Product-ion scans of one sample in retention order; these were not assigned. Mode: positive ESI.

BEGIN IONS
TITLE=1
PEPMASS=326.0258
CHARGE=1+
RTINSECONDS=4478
123.064 36
137.128 48
251.201 58
254.110 43
266.003 999
267.004 518
268.174 120
270.284 41
281.277 94
284.288 109
290.238 50
291.177 37
307.356 93
308.256 544
END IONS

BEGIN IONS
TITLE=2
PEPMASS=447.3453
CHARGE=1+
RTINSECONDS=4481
83.092 11
85.054 192
99.038 170
141.039 696
148.916 68
286.855 13
287.722 16
289.096 999
307.169 316
387.138 10
429.361 44
430.311 11
431.122 22
END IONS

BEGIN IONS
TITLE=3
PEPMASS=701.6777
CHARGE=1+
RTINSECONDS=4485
191.240 106
247.273 182
275.336 128
339.275 156
364.234 250
365.418 139
373.423 469
401.452 679
419.490 999
434.468 132
641.534 119
683.700 671
684.674 742
685.655 185
END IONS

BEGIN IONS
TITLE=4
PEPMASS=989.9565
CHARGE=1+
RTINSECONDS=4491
603.781 159
605.823 288
606.793 353
689.831 441
690.766 999
715.882 170
716.794 373
904.984 173
916.384 157
930.040 199
932.170 160
972.018 293
973.112 744
981.473 131
END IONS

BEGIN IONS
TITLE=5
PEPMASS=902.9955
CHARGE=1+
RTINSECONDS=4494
197.163 22
239.116 25
253.267 33
590.803 61
591.797 39
601.724 31
603.623 353
646.715 34
647.815 27
843.708 60
844.716 24
884.126 41
885.029 366
886.036 999
END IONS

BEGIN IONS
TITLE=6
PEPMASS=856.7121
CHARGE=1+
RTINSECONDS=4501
183.989 999
282.142 14
445.513 12
492.694 13
561.748 20
599.721 24
621.098 14
674.086 14
702.844 17
796.861 37
813.658 15
826.211 16
829.115 29
838.982 139
END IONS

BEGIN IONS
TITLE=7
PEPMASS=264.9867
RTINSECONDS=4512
95.085 45
97.101 48
109.101 28
111.117 23
121.101 37
135.117 26
221.992 113
222.977 999
223.978 867
224.979 430
247.242 123
247.971 32
248.975 22
264.986 760
END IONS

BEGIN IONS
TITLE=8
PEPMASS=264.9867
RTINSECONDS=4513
81.098 44
95.050 40
111.073 41
135.122 52
137.060 59
149.030 66
151.133 45
163.185 39
177.100 53
205.142 68
219.138 66
229.249 59
247.250 999
248.053 48
END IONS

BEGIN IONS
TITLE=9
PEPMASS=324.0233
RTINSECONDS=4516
151.092 47
188.008 104
222.131 65
225.195 73
263.996 848
265.069 999
265.998 311
269.264 53
282.162 82
288.304 62
289.303 67
296.238 70
306.221 991
307.281 274
END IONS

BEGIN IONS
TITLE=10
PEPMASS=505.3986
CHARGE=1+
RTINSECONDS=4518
310.344 69
425.385 58
431.460 62
443.455 81
444.521 124
445.502 249
446.372 77
447.308 112
470.391 71
477.557 69
487.372 999
488.337 344
489.274 69
497.174 528
END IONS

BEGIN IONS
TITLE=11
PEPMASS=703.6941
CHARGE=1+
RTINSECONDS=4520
184.016 789
239.154 156
253.189 161
335.377 105
339.379 209
340.376 216
351.431 145
364.308 999
365.314 611
391.467 222
393.485 116
419.444 227
685.633 826
686.802 435
END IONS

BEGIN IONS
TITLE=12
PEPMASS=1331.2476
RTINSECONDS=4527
301.231 293
559.578 117
599.612 134
603.512 181
615.790 135
667.778 118
698.708 118
849.877 136
1014.175 204
1190.122 204
1217.383 158
1289.195 111
1312.577 128
1314.194 999
END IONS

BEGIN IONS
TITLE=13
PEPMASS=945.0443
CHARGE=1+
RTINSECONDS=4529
183.110 20
211.082 44
645.786 24
715.962 25
782.780 45
788.853 19
884.911 51
885.864 40
908.847 43
910.127 20
925.949 100
927.030 144
928.078 999
936.129 37
END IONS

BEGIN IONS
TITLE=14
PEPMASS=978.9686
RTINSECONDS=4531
263.324 194
413.340 177
526.417 179
563.615 170
574.598 244
610.612 267
675.728 171
706.052 159
761.558 291
869.447 196
916.795 169
949.292 202
960.991 999
961.701 324
END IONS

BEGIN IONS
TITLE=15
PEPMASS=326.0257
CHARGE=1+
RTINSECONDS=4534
222.993 31
223.977 28
224.979 302
233.036 13
248.972 13
266.005 402
266.989 999
END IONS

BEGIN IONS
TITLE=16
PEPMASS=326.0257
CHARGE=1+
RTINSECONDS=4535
166.168 37
183.212 35
212.213 45
251.162 86
265.197 51
266.012 999
267.023 587
268.181 67
284.241 106
291.296 88
307.220 115
308.219 458
309.327 136
311.893 55
END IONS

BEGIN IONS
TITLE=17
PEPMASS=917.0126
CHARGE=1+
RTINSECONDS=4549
309.308 133
659.639 112
711.941 93
783.773 96
832.042 267
832.927 98
857.637 208
858.240 137
859.478 197
875.094 90
881.106 264
881.983 144
899.007 490
899.956 999
END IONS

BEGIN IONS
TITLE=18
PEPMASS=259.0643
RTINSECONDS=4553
114.913 26
122.965 21
134.086 20
136.847 26
156.961 27
187.932 22
217.017 85
259.065 999
END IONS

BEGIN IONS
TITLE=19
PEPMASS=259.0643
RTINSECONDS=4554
59.012 140
147.127 161
161.142 222
163.049 120
199.122 456
203.224 237
205.076 150
217.074 973
218.134 196
223.164 190
231.252 256
241.155 999
242.141 512
243.011 150
END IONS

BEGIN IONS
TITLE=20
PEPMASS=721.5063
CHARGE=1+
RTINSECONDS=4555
184.042 568
300.342 209
357.409 209
449.268 125
542.214 98
618.314 109
661.578 189
675.821 86
676.838 95
685.639 142
702.841 198
703.744 999
704.638 491
705.627 165
END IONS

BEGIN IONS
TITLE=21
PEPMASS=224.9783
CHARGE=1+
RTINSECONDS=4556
111.046 40
149.007 41
151.161 39
165.198 155
167.132 78
168.215 79
169.038 46
179.169 110
181.103 40
183.105 128
183.938 42
189.176 90
207.170 999
208.216 172
END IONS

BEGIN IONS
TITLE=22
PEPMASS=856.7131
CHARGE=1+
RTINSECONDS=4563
183.959 999
504.358 25
573.600 46
590.596 21
592.745 37
599.591 17
673.719 20
796.882 42
798.756 40
812.616 38
814.840 18
838.382 41
839.132 104
851.116 23
END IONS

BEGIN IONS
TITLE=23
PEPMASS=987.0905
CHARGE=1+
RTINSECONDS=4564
603.847 227
678.716 114
687.732 330
731.750 123
799.467 113
809.966 90
816.708 92
926.647 167
940.743 110
943.708 152
951.680 81
969.699 999
970.359 500
978.679 100
END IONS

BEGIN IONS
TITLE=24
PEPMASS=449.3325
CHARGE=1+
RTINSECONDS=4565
99.078 142
141.102 320
142.152 245
289.136 94
290.084 369
291.252 503
308.199 79
309.267 90
371.654 74
389.383 99
391.403 62
413.419 70
431.391 999
432.381 190
END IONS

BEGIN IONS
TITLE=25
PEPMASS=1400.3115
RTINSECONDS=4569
363.371 250
599.583 262
653.692 517
669.688 360
792.230 471
851.902 283
912.860 427
988.865 392
1191.195 306
1218.487 309
1301.030 460
1303.690 372
1381.797 545
1383.494 999
END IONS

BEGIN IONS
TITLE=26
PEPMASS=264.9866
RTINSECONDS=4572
95.085 32
97.101 38
109.101 30
121.101 21
123.116 21
135.117 24
149.132 24
207.976 26
221.992 104
222.977 999
223.978 884
224.979 435
247.242 54
264.986 296
END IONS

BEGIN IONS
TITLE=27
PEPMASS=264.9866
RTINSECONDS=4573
97.097 44
121.151 43
123.115 80
137.122 45
149.136 59
151.065 84
205.158 59
206.172 64
207.193 49
223.067 57
229.224 81
246.283 47
247.224 999
248.190 57
END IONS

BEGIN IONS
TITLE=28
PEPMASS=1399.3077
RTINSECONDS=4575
299.207 280
551.631 456
639.440 170
749.973 603
781.671 159
788.826 207
976.088 235
1087.053 378
1146.903 288
1148.889 192
1245.561 282
1370.042 331
1381.274 682
1382.323 999
END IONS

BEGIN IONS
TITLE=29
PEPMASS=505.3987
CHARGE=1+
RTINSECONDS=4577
151.166 62
282.006 100
399.445 62
414.924 57
443.532 74
445.345 255
447.349 158
449.392 58
458.358 56
461.500 78
469.550 125
487.468 999
488.492 451
496.845 560
END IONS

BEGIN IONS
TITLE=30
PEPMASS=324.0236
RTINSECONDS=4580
211.101 69
225.140 73
264.050 640
265.008 999
266.083 204
267.136 117
268.217 74
281.246 127
282.287 67
289.276 166
295.364 71
305.235 103
306.317 904
307.254 311
END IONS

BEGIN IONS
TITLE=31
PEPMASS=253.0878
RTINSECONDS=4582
123.097 38
138.072 62
151.119 40
169.037 74
193.100 568
194.153 66
195.130 120
196.243 112
207.161 124
210.975 999
217.134 90
225.227 50
235.236 508
236.138 169
END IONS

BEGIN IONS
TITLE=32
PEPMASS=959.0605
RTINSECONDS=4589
575.862 112
603.754 126
646.974 183
657.793 191
659.856 297
661.032 113
685.787 156
687.883 253
822.901 123
829.272 120
899.159 131
923.189 143
941.187 999
942.244 904
END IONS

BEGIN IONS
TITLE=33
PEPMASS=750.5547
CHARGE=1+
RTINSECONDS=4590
300.372 107
339.041 55
359.361 49
364.252 999
365.331 190
366.388 66
387.408 509
390.324 786
392.470 147
609.706 166
646.370 52
691.413 50
692.963 81
732.710 450
END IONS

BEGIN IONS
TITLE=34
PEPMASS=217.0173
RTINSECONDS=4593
95.040 86
107.059 30
110.960 40
115.081 83
129.125 41
155.123 619
157.058 685
158.035 40
159.002 76
160.012 62
173.058 475
175.107 219
176.043 49
199.106 999
END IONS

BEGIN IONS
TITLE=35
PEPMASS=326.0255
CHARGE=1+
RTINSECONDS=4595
222.994 28
223.978 31
224.979 338
233.034 10
248.972 14
266.005 424
266.989 999
END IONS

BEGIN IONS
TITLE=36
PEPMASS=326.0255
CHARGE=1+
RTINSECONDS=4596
122.975 40
240.173 50
241.140 44
251.016 85
265.072 68
265.979 999
267.000 634
281.927 38
284.183 32
289.311 39
298.145 40
307.248 82
308.221 434
309.205 118
END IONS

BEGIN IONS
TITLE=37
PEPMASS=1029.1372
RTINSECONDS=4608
390.071 303
427.072 211
587.664 183
620.525 331
701.917 234
720.510 237
843.720 205
889.714 201
911.964 177
914.840 214
968.747 220
998.986 622
1011.114 613
1012.041 999
END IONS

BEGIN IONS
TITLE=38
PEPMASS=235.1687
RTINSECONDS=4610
123.096 28
139.116 38
149.119 40
161.095 42
175.102 58
176.160 37
177.134 57
180.223 35
193.035 999
193.936 90
207.251 82
217.159 503
218.119 132
219.087 31
END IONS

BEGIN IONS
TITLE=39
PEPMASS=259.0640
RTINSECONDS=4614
125.072 98
161.170 188
165.172 130
171.174 97
175.176 91
199.230 441
200.156 149
201.164 115
215.130 98
217.117 422
240.187 83
241.256 999
242.121 268
250.269 173
END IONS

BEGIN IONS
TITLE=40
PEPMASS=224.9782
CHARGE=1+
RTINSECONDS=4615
111.095 38
123.094 71
124.057 39
125.070 72
137.137 58
151.076 125
165.140 104
167.133 50
179.174 217
182.196 91
183.167 186
189.190 49
207.235 999
208.232 103
END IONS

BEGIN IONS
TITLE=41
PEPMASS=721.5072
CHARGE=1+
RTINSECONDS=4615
115.123 43
184.073 999
185.077 122
311.926 43
392.831 49
395.362 55
485.141 49
492.468 50
521.606 69
535.186 42
583.661 45
591.251 52
650.018 52
706.634 44
END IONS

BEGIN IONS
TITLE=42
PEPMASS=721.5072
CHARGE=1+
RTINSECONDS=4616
183.991 770
357.291 224
520.664 243
521.759 496
548.703 215
637.478 239
647.417 243
661.453 334
664.090 313
679.699 389
702.994 581
704.049 999
704.874 529
705.659 308
END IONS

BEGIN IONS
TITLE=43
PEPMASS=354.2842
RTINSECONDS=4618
103.020 999
175.053 384
192.056 34
239.178 39
266.260 29
266.946 49
294.115 66
295.201 50
296.247 22
312.226 48
334.890 34
336.306 386
337.297 313
337.980 53
END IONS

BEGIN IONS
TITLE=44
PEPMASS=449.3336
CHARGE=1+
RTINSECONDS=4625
85.071 156
141.023 447
142.091 335
289.204 256
290.129 625
291.143 409
309.200 222
365.285 123
389.278 170
391.264 239
403.416 147
431.364 999
432.375 304
440.707 111
END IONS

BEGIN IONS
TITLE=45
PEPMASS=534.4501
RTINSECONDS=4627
195.121 70
386.430 83
399.153 69
408.188 72
450.256 83
474.547 297
475.451 178
476.303 301
498.585 70
506.534 138
516.482 999
517.356 711
525.414 70
526.309 98
END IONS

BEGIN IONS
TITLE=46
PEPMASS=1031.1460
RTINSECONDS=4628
426.159 149
504.431 261
730.986 122
734.828 175
889.892 173
913.588 427
922.024 186
943.086 173
953.332 181
970.023 151
971.432 509
996.274 233
1012.840 717
1014.095 999
END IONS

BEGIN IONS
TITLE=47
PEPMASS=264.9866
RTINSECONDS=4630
95.085 20
97.101 36
109.101 23
111.117 27
135.117 27
163.147 19
221.992 108
222.977 999
223.978 854
224.979 380
247.242 98
247.972 25
248.973 23
264.986 782
END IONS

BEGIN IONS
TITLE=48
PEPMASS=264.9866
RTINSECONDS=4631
81.002 33
97.104 40
123.059 38
135.063 48
149.002 50
151.123 69
163.205 68
165.142 43
177.195 32
205.214 34
219.096 33
229.212 30
247.136 999
248.185 55
END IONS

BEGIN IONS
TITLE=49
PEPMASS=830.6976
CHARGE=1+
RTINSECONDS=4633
183.946 999
185.058 15
359.260 13
506.658 18
566.428 26
603.189 14
647.703 15
689.758 71
770.856 50
771.657 35
791.182 12
812.675 161
813.719 36
821.884 13
END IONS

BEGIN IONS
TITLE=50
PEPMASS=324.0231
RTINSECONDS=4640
212.080 61
223.163 86
239.182 95
250.263 74
264.025 851
264.975 999
265.987 402
280.213 76
281.150 78
282.159 124
288.219 66
305.331 93
306.263 814
307.225 323
END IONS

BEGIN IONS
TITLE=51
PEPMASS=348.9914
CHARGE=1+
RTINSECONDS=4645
123.135 99
125.093 59
195.197 105
205.211 82
243.250 70
273.174 97
289.270 419
291.152 138
292.175 113
303.217 76
307.257 158
330.378 59
331.309 999
332.159 109
END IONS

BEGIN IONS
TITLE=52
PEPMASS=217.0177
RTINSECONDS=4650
59.090 176
83.091 150
89.106 67
109.080 72
115.031 119
128.902 69
129.866 68
155.117 999
157.157 583
157.981 178
159.098 140
173.146 882
175.118 165
199.159 831
END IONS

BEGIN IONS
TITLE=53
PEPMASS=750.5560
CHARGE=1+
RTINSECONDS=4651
361.315 84
364.272 999
387.310 453
390.381 669
392.379 219
533.369 55
609.635 138
627.564 75
663.381 95
665.364 74
676.573 64
692.914 96
707.552 163
732.754 380
END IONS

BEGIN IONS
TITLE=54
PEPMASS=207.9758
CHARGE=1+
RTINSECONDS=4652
108.080 10
148.112 18
151.123 17
166.086 35
190.123 18
190.158 27
207.976 999
END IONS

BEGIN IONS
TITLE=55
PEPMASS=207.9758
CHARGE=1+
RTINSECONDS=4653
99.114 89
115.915 130
123.000 84
147.956 74
149.041 68
150.118 233
151.007 135
162.159 107
165.143 181
166.174 291
166.978 72
179.206 64
190.128 999
191.080 170
END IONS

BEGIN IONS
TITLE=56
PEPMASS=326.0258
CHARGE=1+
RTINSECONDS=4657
135.081 38
211.174 51
234.047 56
251.028 47
266.055 999
266.940 442
268.220 41
280.213 63
283.242 43
285.092 28
291.348 30
307.281 107
308.293 570
309.177 180
END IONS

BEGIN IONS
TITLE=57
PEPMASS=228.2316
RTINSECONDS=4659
114.088 35
128.085 162
154.144 31
168.133 81
169.171 40
170.210 100
175.008 22
182.226 49
186.208 29
192.156 24
193.211 35
210.215 266
211.177 157
228.230 999
END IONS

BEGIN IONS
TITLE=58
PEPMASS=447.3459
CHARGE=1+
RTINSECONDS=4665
83.100 11
85.050 213
99.000 174
141.009 724
148.945 55
286.950 14
289.075 999
307.166 288
387.292 12
389.261 14
429.413 47
430.343 14
431.189 18
447.347 89
END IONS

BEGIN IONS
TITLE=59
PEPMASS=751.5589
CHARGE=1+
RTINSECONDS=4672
269.257 26
361.335 219
364.281 264
389.429 78
390.363 38
392.302 999
611.705 118
667.349 42
692.473 33
693.552 45
694.949 26
709.634 109
734.623 193
735.574 43
END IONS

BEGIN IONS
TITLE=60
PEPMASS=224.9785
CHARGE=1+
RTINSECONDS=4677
109.066 44
125.088 43
151.188 62
161.071 52
164.024 80
165.035 177
166.032 46
168.097 46
179.049 341
183.067 168
183.956 105
197.097 51
207.092 999
208.193 75
END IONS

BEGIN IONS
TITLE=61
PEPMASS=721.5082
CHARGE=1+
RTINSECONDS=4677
109.110 49
134.991 46
184.073 999
185.076 68
338.377 685
339.381 115
519.188 49
566.619 126
567.621 142
609.819 47
632.705 219
633.713 81
663.335 48
673.055 47
END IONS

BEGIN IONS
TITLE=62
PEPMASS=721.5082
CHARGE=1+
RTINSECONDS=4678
184.047 493
566.841 486
567.776 999
595.854 214
597.675 120
632.849 490
633.908 565
661.568 386
663.379 273
664.214 215
685.774 129
702.931 224
703.830 689
704.795 412
END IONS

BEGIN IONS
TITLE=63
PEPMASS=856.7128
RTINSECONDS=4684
183.976 999
184.833 29
574.686 43
600.615 29
738.390 27
769.067 33
771.737 73
796.776 80
797.725 82
798.851 48
811.841 34
838.935 129
839.752 31
847.150 41
END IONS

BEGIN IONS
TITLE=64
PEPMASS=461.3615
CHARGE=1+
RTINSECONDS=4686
85.006 376
99.046 382
141.134 706
155.092 610
289.068 999
303.177 768
307.223 359
321.245 431
401.328 242
402.208 129
403.196 211
404.449 101
443.449 595
444.422 207
END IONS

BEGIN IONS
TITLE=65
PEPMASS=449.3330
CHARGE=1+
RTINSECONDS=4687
85.120 127
141.069 354
142.123 230
289.171 237
290.185 389
291.213 304
308.371 116
309.190 116
361.234 138
389.338 459
390.302 155
391.305 338
431.388 999
432.297 236
END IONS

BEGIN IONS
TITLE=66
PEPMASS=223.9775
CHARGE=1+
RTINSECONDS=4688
110.114 293
116.052 301
147.979 380
150.103 155
164.062 999
166.214 166
167.175 233
178.170 144
178.961 143
180.127 149
182.161 419
189.193 117
191.130 119
207.167 412
END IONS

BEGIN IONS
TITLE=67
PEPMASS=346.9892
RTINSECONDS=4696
132.974 100
187.005 136
189.205 171
209.099 134
271.302 107
287.221 288
289.092 155
301.372 128
305.116 314
305.966 150
311.156 196
328.337 110
329.332 999
330.188 123
END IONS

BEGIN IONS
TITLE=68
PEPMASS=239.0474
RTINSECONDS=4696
116.968 252
117.971 107
133.086 37
138.000 688
162.000 329
179.027 999
180.011 62
180.995 472
182.154 133
195.036 70
196.039 335
197.041 727
221.203 41
222.186 67
END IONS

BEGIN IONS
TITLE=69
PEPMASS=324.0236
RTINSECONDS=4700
222.977 164
264.003 448
264.987 999
265.989 41
END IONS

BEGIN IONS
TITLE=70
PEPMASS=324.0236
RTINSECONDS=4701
163.998 47
180.045 47
199.177 42
222.270 62
236.171 40
250.139 46
261.221 39
263.990 663
264.954 999
266.028 221
283.084 51
305.347 69
306.206 576
307.203 185
END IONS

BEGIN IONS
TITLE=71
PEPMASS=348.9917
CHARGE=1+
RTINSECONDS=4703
102.016 628
116.997 820
128.119 639
206.967 828
207.961 999
260.305 571
312.021 925
END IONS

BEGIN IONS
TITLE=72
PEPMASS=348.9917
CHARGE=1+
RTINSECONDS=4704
179.074 80
195.107 85
231.204 70
281.080 70
288.953 222
289.702 90
291.118 132
305.264 157
308.021 85
313.214 73
321.313 108
329.857 88
331.309 999
332.199 147
END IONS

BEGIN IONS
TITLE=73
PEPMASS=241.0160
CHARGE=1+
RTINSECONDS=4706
138.126 25
153.022 43
169.096 28
180.112 38
181.000 965
181.935 999
183.031 179
195.200 46
197.105 26
199.157 41
200.117 45
205.173 77
223.152 449
224.067 57
END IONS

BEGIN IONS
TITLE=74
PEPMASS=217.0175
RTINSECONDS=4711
59.035 221
111.152 122
129.075 68
154.990 395
157.038 737
158.121 78
159.012 87
171.135 58
173.071 635
175.116 85
181.222 47
189.149 57
199.090 999
200.097 39
END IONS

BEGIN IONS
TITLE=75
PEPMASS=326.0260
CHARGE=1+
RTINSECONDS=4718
166.112 28
182.118 36
183.111 31
196.123 26
197.142 26
198.023 30
265.984 999
266.961 452
268.095 52
284.187 67
291.267 42
307.341 85
308.192 316
309.165 156
END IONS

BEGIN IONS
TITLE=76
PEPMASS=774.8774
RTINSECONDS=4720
184.073 128
731.499 8
774.877 999
END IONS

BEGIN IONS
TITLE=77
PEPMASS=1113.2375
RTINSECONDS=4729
330.296 100
363.378 115
928.776 195
930.748 260
953.011 111
968.975 124
1029.547 128
1040.357 120
1053.587 129
1055.589 186
1077.310 132
1093.446 147
1095.353 999
1096.304 457
END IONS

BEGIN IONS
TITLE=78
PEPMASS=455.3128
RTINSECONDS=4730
281.214 112
315.279 128
367.349 213
369.287 110
370.213 206
371.124 302
373.055 173
381.343 152
395.296 358
396.289 176
397.235 318
437.396 999
438.451 242
446.842 98
END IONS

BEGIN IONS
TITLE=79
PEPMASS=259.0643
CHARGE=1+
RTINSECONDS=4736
99.030 106
156.953 189
171.120 166
173.111 118
182.106 130
189.176 192
199.234 403
200.158 215
213.037 123
214.970 99
217.141 457
231.202 295
241.206 999
242.137 337
END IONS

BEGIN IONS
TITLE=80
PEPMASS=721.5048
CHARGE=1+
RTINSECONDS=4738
184.067 184
184.963 227
337.327 115
636.388 175
661.607 588
662.944 305
663.766 124
665.951 145
679.473 163
685.587 163
703.664 999
704.738 282
705.516 245
713.172 157
END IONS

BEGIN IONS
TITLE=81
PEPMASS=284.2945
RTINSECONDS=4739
144.011 38
185.182 44
199.192 31
211.150 41
224.162 64
225.080 109
226.170 99
238.266 38
240.128 45
243.171 63
249.207 326
252.213 45
266.240 398
267.263 999
END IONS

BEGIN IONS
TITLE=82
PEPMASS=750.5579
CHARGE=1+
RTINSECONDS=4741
361.425 91
364.292 999
387.365 288
390.335 647
392.456 89
595.707 89
596.817 105
609.587 172
626.728 64
690.870 88
692.905 171
707.716 210
732.672 527
733.728 78
END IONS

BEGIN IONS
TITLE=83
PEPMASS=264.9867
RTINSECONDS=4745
81.074 66
123.016 66
135.096 65
137.089 58
149.076 62
163.059 80
177.205 67
180.935 84
205.071 81
207.095 81
219.056 53
237.212 64
247.156 999
248.149 58
END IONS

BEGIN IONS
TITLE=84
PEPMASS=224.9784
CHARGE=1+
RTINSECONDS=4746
111.128 57
151.120 75
165.009 194
166.054 86
167.203 77
168.153 112
169.203 64
179.157 238
182.200 158
183.150 165
184.053 117
207.131 999
208.115 236
209.133 59
END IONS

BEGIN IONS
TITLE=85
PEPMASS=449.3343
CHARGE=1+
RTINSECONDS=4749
141.160 271
142.160 187
178.988 86
289.105 216
290.284 348
291.210 449
308.264 179
309.293 141
364.037 104
389.314 353
390.251 88
391.197 259
431.438 999
432.326 173
END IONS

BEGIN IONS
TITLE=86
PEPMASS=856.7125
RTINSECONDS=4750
183.992 999
574.599 25
592.570 39
600.581 19
673.852 17
721.002 17
771.825 26
777.471 29
796.606 36
797.637 158
798.712 45
813.763 32
838.833 105
839.812 29
END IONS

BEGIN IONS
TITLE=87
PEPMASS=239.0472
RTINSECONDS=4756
116.968 585
117.971 193
138.000 999
138.984 128
156.011 74
162.000 409
179.027 470
180.011 78
180.995 518
182.154 171
196.039 202
196.169 54
197.041 416
222.186 61
END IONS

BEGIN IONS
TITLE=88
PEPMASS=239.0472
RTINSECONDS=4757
125.146 40
133.073 85
177.128 36
178.229 49
179.015 999
179.990 43
181.129 81
182.230 45
193.120 62
195.091 57
196.100 143
197.016 370
221.188 378
222.185 72
END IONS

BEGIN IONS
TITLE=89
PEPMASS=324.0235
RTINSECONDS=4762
151.153 47
180.150 94
194.099 53
263.163 74
263.977 628
264.973 999
266.037 169
267.137 112
278.131 83
281.100 77
282.157 147
288.355 78
306.249 521
307.134 385
END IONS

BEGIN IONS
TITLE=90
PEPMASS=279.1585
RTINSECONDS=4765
149.067 151
166.964 167
172.065 109
204.080 83
204.973 585
219.044 132
233.149 52
237.125 53
243.152 54
245.126 50
251.199 48
261.258 444
262.177 159
279.161 999
END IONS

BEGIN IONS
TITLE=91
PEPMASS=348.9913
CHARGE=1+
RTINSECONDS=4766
233.142 68
261.184 97
277.244 130
289.135 238
290.090 139
291.052 107
303.337 207
305.157 130
307.319 102
321.382 72
331.279 999
332.332 86
339.386 73
340.820 103
END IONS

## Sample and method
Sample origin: Homo sapiens
MS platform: LTQ Orbitrap Velos
Time: 7 hours
Method: lipidomics, positive mode
Treatment: MERS-CoV expressing RFP infection
Material: Calu-3 2B4 cells
Study: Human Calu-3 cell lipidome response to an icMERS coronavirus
